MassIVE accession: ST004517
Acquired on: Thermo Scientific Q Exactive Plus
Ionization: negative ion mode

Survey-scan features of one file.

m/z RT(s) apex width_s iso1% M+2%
89.0244 993 8.5e4 11 - -
131.0363 993 7.8e4 2 - -
84.9907 993 1.6e5 3 - -
169.0255 997 4.1e5 40 - -
113.9262 997 1.6e5 7 - -
443.2474 997 2.4e5 5 30 9
489.2529 997 1.3e5 5 34 11
528.2640 997 9.9e4 7 43 11
99.9258 999 2.6e5 23 - -
90.0097 999 1.5e5 3 - -
131.0363 1000 1.0e5 5 - -
142.9676 1000 8.3e4 38 - -
116.9208 1001 3.7e5 25 - -
106.0410 1001 1.0e6 3 - -
116.9284 1002 2.6e5 6 - -
98.9391 1002 9.8e4 10 - -
89.0244 1003 7.9e4 8 - -
116.9284 1004 2.9e5 2 - -
607.4216 1004 1.6e5 5 37 8
646.4323 1004 7.8e4 6 - -
99.9258 1008 3.0e5 10 5 -
117.9191 1008 1.0e5 13 - -
98.9392 1009 1.1e5 7 - -
145.0520 1010 1.3e5 2 - -
130.0411 1010 7.7e4 2 7 -
84.9907 1012 2.3e5 15 - -
131.0363 1013 1.0e5 2 - -
619.4216 1014 1.5e5 4 43 9
101.9337 1015 2.9e5 5 - -
251.9482 1015 1.4e5 52 - -
106.0411 1016 9.7e5 3 - -
648.5686 1018 9.1e4 20 43 12
106.0411 1019 7.0e5 2 - -
99.9258 1019 3.5e5 14 - -
609.5576 1019 9.4e4 17 40 10
84.9907 1020 3.1e5 6 2 -
116.9209 1021 4.8e5 21 - -
106.0411 1024 9.8e5 2 6 -
116.9209 1024 4.9e5 2 7 -
84.9908 1025 3.1e5 4 - -
196.0365 1027 1.8e5 4 8 -
355.3219 1027 9.6e4 5 - -
621.4372 1029 8.8e4 5 35 -
102.9320 1029 8.2e4 10 - -
106.0411 1030 7.4e5 2 - -
99.9258 1031 4.2e5 9 6 -
653.5476 1031 1.2e5 7 45 10
614.5365 1031 7.6e4 7 32 7
139.9446 1032 2.6e5 3 - -
89.0244 1032 9.5e4 26 - -
124.0016 1033 6.4e5 23 3 -
131.0364 1033 7.9e4 2 - -
84.9907 1034 4.0e5 11 - -
191.0076 1034 3.3e5 23 - -
298.0058 1034 1.7e5 20 12 -
152.9782 1034 9.9e4 20 - -
173.9785 1034 9.8e4 19 - -
84.0091 1034 1.0e6 13 - -
101.9337 1034 3.7e5 17 - -
251.9220 1034 1.3e5 29 - -
151.9966 1034 1.1e5 21 - -
219.9840 1034 8.1e4 19 - -
116.9285 1036 5.0e5 18 - -
99.9258 1036 4.5e5 9 6 1
115.9231 1036 1.4e5 2 9 28
621.4371 1038 7.3e5 5 40 9
101.9337 1038 4.3e5 11 - -
660.4481 1038 2.6e5 6 42 11
84.9907 1038 1.4e5 3 - -
116.9208 1040 7.3e5 4 6 -
113.9262 1040 3.0e5 16 - -
212.9372 1040 7.9e4 12 - -
106.0410 1040 6.2e5 1 - -
116.9285 1041 4.8e5 2 - -
116.9209 1041 6.7e5 8 - -
84.9907 1041 2.7e5 3 - -
106.0410 1043 6.2e5 1 - -
90.0097 1043 9.1e4 2 - -
84.9907 1043 4.5e5 2 - -
116.9285 1044 5.4e5 12 - -
106.0411 1045 4.7e5 2 - -
106.0411 1047 2.6e5 2 - -
191.0075 1048 5.9e5 39 7 -
80.0118 1048 1.0e5 8 - -
485.2728 1049 7.6e4 3 37 -
106.0411 1050 6.6e5 2 5 -
84.0079 1050 1.2e5 7 - -
655.5541 1050 1.1e5 8 - -
131.0361 1050 7.6e4 3 - -
557.4577 1050 1.4e5 15 42 10
90.0098 1051 1.3e5 2 - -
116.9209 1052 5.4e5 5 - -
614.5366 1052 3.2e5 9 42 -
80.0118 1053 1.0e5 15 3 -
84.9907 1055 6.8e5 7 - -
101.9338 1055 3.8e5 6 - -
113.9262 1055 2.5e5 6 - -
106.0411 1055 9.4e5 2 5 -
101.9809 1055 1.1e5 31 - -
151.9966 1056 2.2e5 15 - -
84.0091 1057 7.0e5 3 - -
90.0097 1057 1.3e5 2 - -
131.0364 1057 1.1e5 2 - -
106.0410 1058 1.1e6 3 5 -
139.9446 1058 3.6e5 8 - -
116.9209 1059 6.8e5 3 6 -
116.9285 1059 5.8e5 13 - -
169.0256 1060 2.3e5 29 - -
116.9209 1061 6.9e5 7 7 -
139.9446 1061 3.5e5 3 - -
113.9262 1061 3.0e5 8 - -
84.9907 1061 6.8e5 3 - -
101.9338 1061 4.7e5 6 - -
102.9320 1061 1.1e5 34 - -
98.9392 1062 2.2e5 23 - -
84.0091 1065 9.1e5 6 - -
84.9907 1065 6.9e5 6 - -
151.9965 1065 2.5e5 15 - -
196.0364 1065 1.5e5 9 - -
102.9320 1065 1.2e5 4 - -
99.9258 1066 5.1e5 31 6 -
139.9446 1066 3.7e5 13 - -
84.0091 1066 7.9e5 4 - -
89.0244 1067 9.3e4 36 - -
102.9320 1069 1.1e5 3 - -
84.0090 1069 6.1e5 3 5 -
90.0097 1070 1.4e5 2 - -
131.0364 1070 1.1e5 4 - -
84.0091 1071 8.4e5 3 4 -
116.9209 1071 6.8e5 9 7 -
101.9337 1071 5.1e5 11 - -
83.0251 1072 8.5e4 7 - -
90.0097 1075 1.5e5 2 - -
145.0520 1075 1.0e5 4 - -
116.9209 1077 7.1e5 4 - -
116.9285 1077 5.7e5 12 - -
151.9965 1077 2.6e5 6 - -
90.0097 1078 1.2e5 4 - -
131.0364 1078 8.9e4 3 - -
84.9907 1079 8.4e5 6 - -
84.0091 1079 8.4e5 6 - -
251.9481 1079 1.3e5 21 - -
298.0058 1079 3.6e5 27 9 2
365.9931 1079 2.0e5 26 - -
258.9949 1079 2.0e5 27 - -
212.9372 1079 1.5e5 8 - -
405.0041 1079 1.5e5 26 - -
142.9676 1079 1.3e5 5 - -
212.9895 1079 1.3e5 26 - -
433.9805 1079 1.2e5 6 - -
145.9836 1079 1.0e5 27 - -
151.9965 1080 5.8e5 7 - -
173.9785 1080 3.0e5 27 4 -
326.9824 1080 3.0e5 14 - -
394.9696 1080 1.8e5 5 11 -
241.9660 1080 1.0e5 4 - -
462.9570 1080 9.4e4 5 - -
501.9680 1080 7.6e4 3 - -
141.9238 1081 8.2e5 2 - -
113.9262 1081 6.8e5 8 - -
139.9446 1081 6.4e5 8 - -
312.8362 1081 6.4e5 3 20 -
152.9782 1081 4.0e5 16 - -
251.9219 1081 3.5e5 27 - -
132.9234 1081 3.1e5 4 - -
184.9345 1081 2.4e5 5 - -
200.8589 1081 2.1e5 3 - -
181.9400 1081 1.2e5 5 - -
197.9632 1082 1.1e6 3 - -
101.9808 1082 8.7e5 3 - -
102.9320 1082 7.5e5 3 - -
212.9109 1082 7.0e5 3 - -
142.9290 1082 6.5e5 4 - -
135.8948 1082 6.2e5 3 - -
229.9010 1082 5.1e5 2 - -
280.8982 1082 4.6e5 3 - -
117.9191 1082 4.1e5 4 - -
135.9710 1082 4.0e5 3 - -
168.9867 1082 4.0e5 3 - -
536.3055 1082 3.4e5 3 33 -
98.9491 1082 3.2e5 3 - -
93.0094 1082 2.9e5 3 - -
132.9002 1082 2.4e5 3 - -
125.9289 1082 1.8e5 2 - -
109.9339 1082 1.7e5 3 - -
248.9733 1082 1.5e5 2 - -
121.0043 1082 1.4e5 3 - -
118.0046 1082 1.3e5 2 - -
304.9618 1082 1.2e5 3 - -
372.9489 1082 1.0e5 3 - -
493.2633 1082 1.0e5 4 - -
97.9313 1082 9.1e4 3 - -
293.1794 1083 9.1e5 3 19 -
479.3200 1083 8.8e5 3 41 -
311.1689 1083 8.5e5 3 18 -
745.5029 1083 6.5e5 4 40 -
497.2946 1083 5.2e5 3 30 -
794.5326 1083 4.1e5 4 60 29
170.9443 1083 4.1e5 2 - -
491.3202 1083 3.8e5 3 29 -
297.1530 1083 3.5e5 3 - -
509.2916 1083 3.1e5 5 32 -
141.9677 1083 2.6e5 5 - -
309.1743 1083 2.6e5 3 - -
108.0067 1083 2.4e5 4 - -
495.2791 1083 2.4e5 3 27 -
163.8975 1083 2.3e5 13 - -
495.3151 1083 2.3e5 4 23 -
812.5435 1083 2.3e5 3 - -
762.5568 1083 2.2e5 2 - -
523.2627 1083 2.1e5 2 - -
364.8776 1083 2.0e5 2 - -
119.9075 1083 1.8e5 2 - -
321.2105 1083 1.7e5 3 - -
256.9975 1083 1.7e5 4 - -
513.2895 1083 1.7e5 3 - -
337.2057 1083 1.6e5 3 - -
270.9429 1083 1.5e5 18 - -
552.3011 1083 1.5e5 3 - -
477.3044 1083 1.4e5 3 - -
345.9302 1083 1.4e5 6 - -
277.9426 1083 1.3e5 4 - -
550.2848 1083 1.2e5 3 - -
493.3358 1083 1.2e5 3 - -
353.2008 1083 1.1e5 5 - -
483.3155 1083 1.1e5 3 - -
538.3209 1083 1.1e5 4 - -
644.4199 1083 1.1e5 3 - -
202.9087 1083 1.0e5 6 - -
764.5727 1083 1.0e5 3 - -
588.4663 1083 1.0e5 3 - -
721.5026 1083 9.9e4 3 - -
511.2734 1083 9.5e4 3 - -
540.3370 1083 9.4e4 6 - -
572.3022 1083 8.9e4 4 - -
522.3255 1083 8.8e4 4 - -
433.3451 1083 8.1e4 5 - -
224.9372 1083 7.7e4 6 - -
499.3111 1083 7.6e4 4 - -
374.9066 1083 1.0e6 3 - -
442.8942 1083 9.1e5 3 - -
493.2939 1083 8.9e5 3 22 -
187.9420 1083 7.9e5 8 - -
287.9716 1083 7.7e5 3 - -
355.9590 1083 7.7e5 3 - -
533.2922 1083 7.5e5 3 31 12
104.9538 1083 7.5e5 2 - -
423.9464 1083 6.1e5 4 - -
367.9066 1083 5.8e5 2 - -
308.9163 1083 5.4e5 3 - -
491.9341 1083 4.6e5 4 - -
467.2782 1083 4.5e5 4 30 -
435.8936 1083 4.2e5 4 - -
240.9290 1083 4.1e5 3 - -
219.9840 1083 3.9e5 17 - -
740.5237 1083 3.9e5 4 59 -
333.9382 1083 3.6e5 4 - -
232.9314 1083 3.3e5 10 21 -
129.9364 1083 3.0e5 4 - -
220.9657 1083 2.6e5 3 - -
601.2796 1083 2.6e5 3 - -
265.9507 1083 2.1e5 5 - -
229.9373 1083 2.0e5 6 - -
1020.7889 1083 1.9e5 3 56 -
782.5152 1083 1.6e5 5 - -
549.2873 1083 1.4e5 4 - -
535.2662 1083 1.3e5 2 - -
172.9413 1083 1.3e5 5 - -
137.0358 1083 1.2e5 5 - -
1034.8066 1083 1.0e5 3 67 -
547.2711 1083 9.8e4 4 - -
188.9420 1083 9.0e4 7 - -
184.9160 1083 8.8e4 6 - -
419.2568 1083 7.7e4 3 - -
173.9264 1084 6.9e5 5 - -
599.3208 1084 3.5e5 3 24 -
362.8757 1084 3.3e5 5 - -
810.5740 1084 1.8e5 4 - -
393.8940 1084 1.6e5 4 - -
325.9066 1084 1.4e5 5 - -
128.9597 1084 1.2e5 5 - -
923.5592 1084 1.1e5 3 - -
483.2732 1084 9.3e4 6 - -
614.5367 1084 9.3e4 4 - -
229.9163 1084 8.4e4 4 - -
245.0435 1084 8.0e4 3 - -
174.9266 1084 7.9e4 6 - -
98.9069 1084 7.7e4 5 - -
134.8654 1085 9.9e5 4 - -
174.9562 1085 4.1e5 7 - -
189.9318 1085 4.1e5 5 - -
136.8632 1085 3.2e5 4 - -
90.9336 1085 3.0e5 6 - -
258.9161 1085 2.1e5 18 - -
621.4375 1085 1.8e5 6 30 -
145.9418 1085 1.7e5 6 - -
158.9787 1085 1.5e5 3 - -
257.9194 1085 1.3e5 5 - -
148.9391 1085 1.2e5 6 - -
89.9257 1085 1.1e5 8 - -
476.8342 1085 7.9e4 2 - -
146.9232 1086 8.1e5 8 - -
126.8811 1086 3.8e5 6 - -
148.9189 1086 3.1e5 5 - -
390.8705 1086 2.5e5 9 28 -
128.8782 1086 2.3e5 6 - -
170.8710 1087 3.3e5 6 - -
92.9282 1087 3.2e5 3 - -
180.8999 1087 2.7e5 8 - -
136.8946 1087 2.6e5 4 - -
172.8680 1087 2.3e5 6 - -
221.9031 1087 1.8e5 4 - -
153.8687 1087 1.7e5 3 - -
182.9003 1087 1.4e5 4 - -
136.9099 1087 1.2e5 7 - -
169.8341 1087 1.1e5 3 - -
182.8968 1087 8.5e4 8 - -
289.8905 1087 8.0e4 4 - -
138.8900 1087 7.9e4 4 - -
215.8687 1087 1.0e6 7 - -
209.8340 1087 8.7e5 3 - -
125.8732 1087 7.2e5 5 - -
217.8658 1087 6.4e5 7 - -
244.8508 1087 5.5e5 3 - -
246.8478 1087 4.8e5 3 - -
127.8703 1087 4.8e5 5 - -
163.8470 1087 2.8e5 3 - -
161.8500 1087 2.8e5 3 - -
158.8468 1087 2.7e5 3 - -
166.8331 1087 1.1e5 3 - -
167.8369 1087 9.7e4 3 - -
219.8628 1087 9.7e4 7 - -
254.8798 1088 2.6e5 7 - -
256.8769 1088 1.4e5 8 - -
165.8918 1088 1.2e5 7 - -
167.8891 1088 9.3e4 7 - -
187.8613 1089 4.2e5 5 3 66
197.8901 1090 1.2e5 13 - -
101.9809 1090 3.1e5 12 - -
168.9869 1090 1.6e5 18 - -
129.9759 1091 2.3e5 41 - -
102.9488 1091 1.3e5 23 - -
146.9388 1092 6.4e5 23 - -
183.9346 1092 8.9e4 22 - -
264.9086 1093 1.0e5 15 - -
185.9500 1093 9.5e4 16 - -
117.9288 1094 4.0e5 29 9 -
118.9269 1094 1.0e5 31 - -
227.8947 1094 9.3e4 20 - -
206.9730 1094 3.0e5 19 - -
114.9341 1094 1.7e5 27 - -
212.9374 1094 1.5e5 14 - -
217.9889 1096 7.6e4 20 - -
89.0245 1096 7.1e5 14 - -
89.0245 1101 7.7e5 4 - -
146.9661 1102 8.3e5 4 - -
146.9661 1104 9.2e5 3 - -
89.0245 1106 7.9e5 2 - -
146.9661 1107 8.9e5 3 - -
146.9661 1109 8.9e5 3 - -
89.0245 1111 8.4e5 7 - -
146.9661 1113 8.9e5 2 - -
89.0246 1113 8.1e5 4 - -
146.9660 1116 8.4e5 6 - -
195.8111 1118 1.4e5 34 - -
199.8052 1118 9.0e4 31 - -
89.0245 1119 9.0e5 5 - -
89.0245 1126 8.5e5 6 - -
146.9660 1126 7.6e5 8 - -
96.9696 1128 2.1e5 50 - -
101.0244 1131 2.3e5 42 - -
89.0245 1135 9.3e5 12 - -
146.9660 1139 6.4e5 6 - -
111.0200 1139 1.0e5 72 - -
112.9856 1140 8.5e5 6 - -
146.9660 1143 6.0e5 6 - -
117.0194 1145 1.3e5 95 - -
89.0245 1145 9.3e5 3 - -
146.9660 1147 5.3e5 19 - -
89.0244 1147 9.7e5 15 - -
112.9856 1147 7.8e5 28 - -
96.9696 1148 2.2e5 54 - -
89.0244 1164 9.4e5 5 - -
88.9881 1169 2.0e5 16 - -
88.9881 1173 2.2e5 2 - -
89.0245 1174 9.0e5 1 - -
89.0244 1175 9.2e5 2 - -
89.0244 1177 9.5e5 5 - -
88.9881 1177 3.0e5 5 - -
116.9285 1180 4.9e5 2 - -
88.9880 1180 2.9e5 2 - -
89.0244 1183 9.6e5 8 - -
116.9285 1183 4.8e5 6 - -
88.9881 1185 3.7e5 4 - -
88.9880 1186 3.2e5 2 - -
88.9881 1189 3.6e5 5 - -
91.0037 1190 1.3e5 111 - -
